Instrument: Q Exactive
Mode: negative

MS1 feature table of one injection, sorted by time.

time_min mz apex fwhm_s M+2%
10.34 294.994 1.1e5 9 -
10.34 216.020 8.2e4 13 -
10.34 142.015 7.8e4 7 -
10.34 82.030 7.2e4 6 -
10.34 439.102 5.7e4 17 -
10.34 185.082 5.3e4 6 -
10.34 231.000 4.6e4 4 -
10.34 559.098 4.5e4 18 -
10.37 152.981 2.3e5 28 -
10.37 147.024 2.2e5 18 -
10.37 95.980 1.9e5 63 -
10.37 520.991 1.4e5 15 -
10.37 422.076 1.3e5 14 -
10.37 249.026 1.2e5 16 -
10.37 208.047 9.9e4 27 -
10.37 505.032 8.4e4 16 -
10.37 90.028 7.4e4 24 -
10.37 377.035 6.5e4 4 -
10.37 139.004 5.9e4 13 -
10.37 343.017 5.8e4 20 -
10.37 421.003 5.4e4 4 -
10.37 383.063 5.3e4 9 -
10.37 615.058 4.5e4 13 -
10.38 584.126 1.1e5 16 -
10.38 502.981 1.0e5 14 -
10.38 239.017 8.7e4 13 -
10.39 247.031 6.1e5 12 -
10.39 193.024 6.1e5 37 -
10.39 441.051 4.0e5 19 -
10.39 130.999 3.3e5 25 -
10.39 131.024 2.1e5 22 -
10.39 190.950 1.9e5 28 -
10.39 86.033 1.3e5 7 -
10.39 135.945 1.1e5 52 -
10.39 128.981 1.0e5 15 -
10.39 371.048 8.8e4 10 -
10.39 208.950 7.8e4 18 -
10.39 250.987 6.1e4 4 -
10.39 426.008 5.8e4 9 -
10.39 246.028 5.5e4 3 -
10.39 637.052 5.3e4 21 -
10.39 383.067 4.9e4 16 -
10.39 439.014 4.9e4 21 -
10.39 228.052 4.8e4 6 -
10.41 423.040 4.3e5 22 -
10.41 539.002 9.2e4 11 -
10.41 299.039 6.2e4 13 -
10.41 93.035 5.9e4 28 -
10.41 166.051 4.8e4 6 -
10.41 619.044 4.6e4 27 -
10.43 487.021 5.2e4 21 -
10.44 405.030 2.1e5 24 -
10.44 343.030 1.7e5 25 -
10.44 361.040 1.2e5 24 -
10.44 251.018 5.7e4 18 -
10.46 231.052 1.5e5 13 -
10.46 147.078 1.1e5 15 -
10.46 157.015 9.4e4 18 -
10.46 129.059 8.9e4 9 -
10.46 313.005 5.3e4 28 -
10.46 109.041 4.9e4 32 -
10.46 481.066 4.7e4 4 -
10.46 128.007 4.6e4 12 -
10.48 406.032 2.7e5 27 -
10.48 440.074 1.9e5 48 -
10.48 398.059 1.5e5 39 -
10.48 455.086 7.5e4 12 -
10.48 655.061 4.9e4 18 -
10.49 424.043 4.7e5 24 -
10.49 341.074 4.1e5 29 -
10.49 408.033 1.5e5 15 -
10.49 193.036 1.3e5 14 -
10.49 204.999 1.2e5 57 -
10.49 281.029 1.1e5 19 -
10.49 102.028 1.1e5 63 -
10.49 112.041 7.7e4 7 -
10.49 123.902 7.2e4 17 -
10.49 227.202 6.3e4 30 -
10.49 147.020 6.2e4 18 -
10.49 158.083 5.4e4 25 -
10.49 385.089 5.0e4 7 -
10.49 230.987 4.7e4 10 -
10.51 100.986 8.9e4 73 -
10.51 279.054 6.1e4 4 -
10.51 129.092 5.0e4 10 -
10.51 140.036 5.0e4 7 -
10.51 122.025 5.0e4 16 -
10.51 489.037 4.9e4 10 -
10.51 301.019 4.7e4 22 -
10.51 302.053 4.5e4 21 -
10.53 399.043 1.7e5 11 -
10.53 417.054 1.5e5 11 -
10.53 439.035 5.2e4 14 -
10.54 415.038 9.5e4 6 -
10.54 489.995 6.1e4 13 -
10.56 129.025 6.5e4 6 -
10.56 318.047 5.3e4 15 -
10.58 437.020 7.0e4 11 -
10.59 83.014 4.3e5 8 -
10.59 421.025 1.5e5 14 -
10.59 191.090 8.0e4 12 -
10.59 310.989 6.0e4 11 -
10.59 390.983 5.2e4 22 -
10.61 229.012 1.1e5 19 -
10.61 201.052 4.7e4 11 -
10.63 291.036 4.7e4 20 -
10.64 157.014 8.1e4 8 -
10.64 157.051 7.0e4 36 -
10.64 152.036 5.9e4 33 -
10.64 232.047 5.2e4 10 -
10.64 171.067 5.1e4 18 -
10.64 407.045 4.8e4 15 -
10.66 319.049 3.1e5 11 -
10.66 261.110 2.1e5 11 -
10.66 118.999 1.3e5 26 -
10.66 265.021 8.3e4 3 -
10.66 188.020 7.0e4 24 -
10.66 318.053 7.0e4 6 -
10.66 373.040 6.7e4 10 -
10.66 311.063 6.6e4 8 -
10.69 171.140 9.4e4 24 -
10.71 358.048 7.0e4 11 -
10.71 127.004 5.4e5 9 -
10.71 351.058 5.1e5 9 -
10.71 112.988 4.7e5 51 -
10.71 395.065 3.0e5 15 -
10.71 359.044 2.9e5 9 -
10.71 175.018 2.2e5 12 -
10.71 175.019 2.2e5 8 -
10.71 380.048 1.7e5 19 -
10.71 141.020 1.3e5 32 -
10.71 397.081 1.2e5 12 -
10.71 197.007 1.1e5 21 -
10.71 221.061 1.0e5 12 -
10.71 294.984 9.5e4 9 -
10.71 185.021 8.9e4 17 -
10.71 215.033 7.3e4 15 -
10.71 186.005 6.4e4 21 -
10.71 129.039 6.3e4 30 -
10.71 245.031 6.1e4 6 -
10.71 235.046 5.8e4 23 -
10.71 288.997 5.4e4 11 -
10.71 205.036 5.2e4 15 -
10.71 141.031 5.2e4 6 -
10.73 333.060 5.8e5 11 -
10.73 259.023 1.9e5 13 -
10.74 379.069 3.9e5 24 -
10.74 103.004 3.7e5 20 -
10.74 201.038 2.1e5 14 -
10.74 166.055 1.9e5 85 -
10.74 359.121 1.8e5 9 -
10.74 88.988 1.8e5 49 -
10.74 283.030 8.7e4 13 -
10.74 172.026 8.7e4 14 -
10.74 293.052 8.6e4 9 -
10.74 200.021 8.5e4 27 -
10.74 179.119 7.1e4 8 -
10.74 277.033 7.1e4 5 -
10.74 411.060 6.8e4 20 -
10.74 142.015 6.2e4 21 -
10.74 367.106 6.1e4 8 -
10.74 186.013 5.9e4 33 -
10.74 159.030 5.4e4 15 -
10.74 125.036 5.0e4 6 -
10.74 123.009 4.8e4 26 -
10.74 187.025 4.5e4 15 -
10.76 363.075 1.1e5 10 -
10.76 236.042 7.6e4 11 -
10.76 239.078 2.7e5 14 -
10.76 174.965 1.2e5 8 -
10.76 153.020 1.0e5 26 -
10.76 219.036 6.4e4 12 -
10.76 174.947 5.8e4 17 -
10.76 396.084 5.6e4 11 -
10.76 307.008 4.5e4 11 -
10.79 360.027 6.5e5 11 -
10.79 365.054 6.2e5 9 -
10.79 316.037 6.0e5 12 -
10.79 382.063 3.4e5 8 -
10.79 353.037 2.4e5 12 -
10.79 305.033 1.7e5 12 -
10.79 480.983 1.7e5 16 -
10.79 364.058 1.6e5 8 -
10.79 125.025 1.6e5 18 -
10.79 320.068 1.1e5 7 -
10.79 175.087 1.1e5 17 -
10.79 179.065 1.1e5 11 -
10.79 299.016 1.0e5 14 -
10.79 387.043 9.8e4 9 -
10.79 296.964 8.2e4 12 -
10.79 193.036 8.0e4 11 -
10.79 194.947 7.7e4 14 -
10.79 112.004 7.3e4 15 -
10.79 212.021 7.3e4 15 -
10.79 289.038 7.1e4 6 -
10.79 112.999 7.0e4 29 -
10.79 502.951 6.8e4 13 -
10.79 160.026 6.7e4 20 -
10.79 143.035 6.4e4 43 -
10.79 330.047 6.3e4 20 -
10.79 224.979 6.0e4 8 -
10.79 263.040 5.9e4 16 -
10.79 373.022 5.9e4 11 -
10.79 279.054 5.5e4 6 -
10.79 325.042 5.3e4 17 -
10.79 204.016 5.0e4 9 -
10.79 246.074 4.6e4 9 -
10.79 347.026 4.5e4 14 -
10.81 321.064 4.2e5 6 -
10.81 206.031 2.7e5 14 -
10.81 376.022 2.5e5 12 -
10.81 174.005 1.6e5 11 -
10.81 320.031 1.1e5 11 -
10.81 348.039 1.1e5 9 -
10.81 159.011 8.2e4 12 -
10.81 394.068 8.1e4 12 -
10.81 179.120 7.4e4 9 -
10.81 250.973 6.4e4 6 -
10.81 216.929 6.3e4 12 -
10.81 137.025 6.1e4 32 -
10.81 386.970 5.5e4 8 -
10.81 176.936 5.4e4 15 -
10.81 330.028 5.0e4 6 -
10.81 366.999 4.5e4 5 -
10.84 133.055 2.9e5 8 -
10.84 394.032 2.7e5 12 -
10.84 308.993 1.7e5 9 -
10.84 392.029 1.3e5 10 -
10.84 396.032 1.2e5 13 -
10.84 236.988 1.2e5 11 -
10.84 365.018 1.1e5 11 -
10.84 222.062 8.5e4 14 -
10.84 394.044 7.7e4 12 -
10.84 319.038 7.4e4 8 -
10.84 553.085 5.7e4 16 -
10.84 137.028 5.1e4 9 -
10.84 407.009 5.0e4 18 -
10.84 144.067 4.7e4 21 -
10.84 304.037 4.6e4 12 -
10.86 405.049 1.0e5 32 -
10.86 350.054 7.1e4 9 -
10.86 247.027 6.7e4 9 -
10.87 318.016 6.5e5 9 -
10.87 71.014 5.9e5 29 -
10.87 274.026 4.5e5 8 35
10.87 127.004 4.5e5 8 -
10.87 321.028 3.9e5 13 -
10.87 277.038 3.6e5 9 -
10.87 362.006 3.1e5 9 -
10.87 365.037 3.0e5 15 -
10.87 332.032 2.1e5 9 -
10.87 78.959 1.9e5 14 -
10.87 198.986 1.7e5 12 -
10.87 88.988 1.5e5 8 -
10.87 72.993 1.3e5 35 -
10.87 374.018 1.3e5 9 -
10.87 238.979 1.0e5 8 -
10.87 315.017 9.7e4 9 -
10.87 276.041 8.2e4 9 -
10.87 172.958 8.0e4 29 -
10.87 359.007 8.0e4 12 -
10.87 303.036 7.4e4 13 -
10.87 174.961 7.0e4 14 -
10.87 135.045 6.9e4 46 -
10.87 355.016 6.3e4 8 -
10.87 158.010 6.3e4 35 -
10.87 101.036 5.4e4 36 -
10.87 352.983 4.8e4 11 -
10.87 102.056 4.8e4 17 -
10.87 85.005 4.5e4 6 -
10.89 168.991 4.9e5 12 -
10.89 133.056 2.4e5 5 -
10.89 133.022 1.3e5 9 -
10.89 445.054 7.6e4 11 -
10.89 127.040 5.3e4 18 -
10.89 112.041 5.2e4 12 -
10.91 307.031 1.1e5 12 -
10.92 132.974 2.2e5 14 -
10.92 318.048 1.9e5 12 -
10.92 465.089 1.5e5 12 -
10.92 86.025 1.2e5 24 -
10.92 347.003 1.1e5 9 -
10.92 201.005 1.1e5 17 -
10.92 369.032 1.1e5 12 -
10.92 229.036 8.9e4 11 -
10.92 326.974 7.0e4 19 -
10.92 129.039 6.2e4 9 -
10.92 132.998 5.8e4 9 -
10.92 133.031 5.8e4 8 -
10.92 331.031 5.3e4 16 -
10.92 463.054 5.1e4 11 -
10.92 350.074 5.1e4 8 -
10.94 188.982 1.2e5 29 -
10.94 170.994 1.2e5 14 -
10.94 507.044 6.8e4 8 -
10.94 129.092 6.5e4 11 -
10.97 392.037 1.5e5 6 -
10.97 146.994 7.7e4 6 -
10.99 348.027 5.5e5 13 -
10.99 389.018 1.3e5 10 -
10.99 537.054 1.2e5 9 -
10.99 426.983 1.7e5 7 -
10.99 625.938 1.0e5 13 38
10.99 385.027 6.1e4 10 -
10.99 171.067 5.5e4 11 -
10.99 539.070 5.1e4 13 -
11.01 289.033 2.3e5 9 -
11.01 603.967 6.3e4 13 -
11.02 587.981 2.7e5 12 29
11.02 293.486 9.9e4 6 -
11.02 631.972 8.3e4 6 -
11.02 382.994 7.3e4 8 -
11.02 558.913 6.3e4 15 -
11.02 381.103 6.0e4 6 -
11.02 546.970 5.3e4 9 -
11.02 309.993 5.1e4 3 -
11.02 563.937 5.0e4 12 -
11.02 399.043 4.8e4 3 -
11.04 516.974 3.5e5 9 -
11.04 422.783 5.8e4 4 -
11.04 517.973 1.2e5 10 -
11.04 440.999 7.0e4 9 -
11.04 508.997 6.8e4 10 -
11.04 447.993 6.4e4 4 -
11.04 549.939 6.4e4 12 -
11.04 394.902 5.9e4 3 -
11.04 505.687 5.5e4 9 -
11.04 249.062 5.2e4 3 -
11.04 403.557 4.8e4 4 -
11.07 424.055 3.2e5 12 -
11.07 545.969 2.9e5 13 -
11.07 421.043 1.6e5 12 -
11.07 74.001 1.2e5 6 -
11.07 833.961 1.0e5 6 -
11.07 438.058 6.6e4 10 -
11.07 547.967 5.2e4 10 -
11.07 453.070 4.8e4 4 -
11.09 439.055 2.2e5 16 -
11.09 392.904 2.2e5 13 -
11.09 264.474 4.7e5 15 -
11.09 134.047 4.4e5 22 -
11.09 367.988 2.9e5 4 -
11.09 72.993 2.6e5 6 -
11.09 422.056 2.6e5 14 -
11.09 73.030 2.1e5 4 -
11.09 158.925 2.1e5 15 -
11.09 217.036 2.0e5 16 -
11.09 244.962 1.4e5 7 -
11.09 284.979 1.2e5 10 -
11.09 80.965 1.1e5 19 -
11.09 81.778 9.5e4 9 -
11.09 319.067 8.2e4 3 -
11.09 497.056 6.7e4 12 -
11.09 233.011 6.5e4 9 -
11.09 281.464 6.4e4 13 -
11.11 421.990 5.2e4 6 -
11.12 127.004 4.3e5 63 -
11.12 78.959 3.8e5 15 -
11.12 570.966 1.5e5 12 -
11.12 101.004 1.4e5 25 -
11.12 421.797 1.2e5 10 -
11.12 535.038 1.1e5 13 -
11.12 304.982 9.9e4 4 -
11.12 161.026 9.9e4 10 -
11.12 422.778 9.7e4 7 -
11.12 278.952 7.7e4 7 -
11.12 424.252 6.5e4 9 -
11.14 367.487 6.0e5 12 -
11.14 307.048 6.0e5 22 -
11.14 135.015 3.9e5 13 -
11.14 135.019 3.9e5 6 -
11.14 72.993 3.1e5 4 -
11.14 228.985 2.7e5 6 -
11.14 437.007 2.4e5 15 -
11.14 427.028 1.9e5 18 -
11.14 278.057 1.9e5 21 -
11.14 713.506 1.7e5 21 -
11.14 422.254 1.3e5 5 -
11.14 289.116 1.0e5 12 -
11.14 331.495 8.0e4 4 -
11.14 261.026 6.7e4 13 -
11.16 422.792 4.5e5 12 -
11.16 282.021 3.1e5 15 -
11.16 423.263 2.2e5 7 -
11.16 516.959 5.0e4 21 -
11.16 105.758 3.2e5 28 -
11.16 101.003 1.3e5 10 -
11.16 71.892 9.4e4 7 -
11.16 227.202 8.6e4 3 -
11.19 424.055 2.8e5 6 -
11.19 306.052 2.6e5 15 -
11.19 88.986 2.6e5 24 -
11.19 421.998 2.5e5 24 -
11.19 417.042 2.2e5 16 -
11.19 536.960 1.7e5 10 -
11.19 422.005 1.4e5 25 -
11.19 322.050 1.3e5 8 -
11.19 291.036 8.1e4 13 -
11.21 423.070 1.7e5 24 -
11.21 279.053 6.2e5 38 -
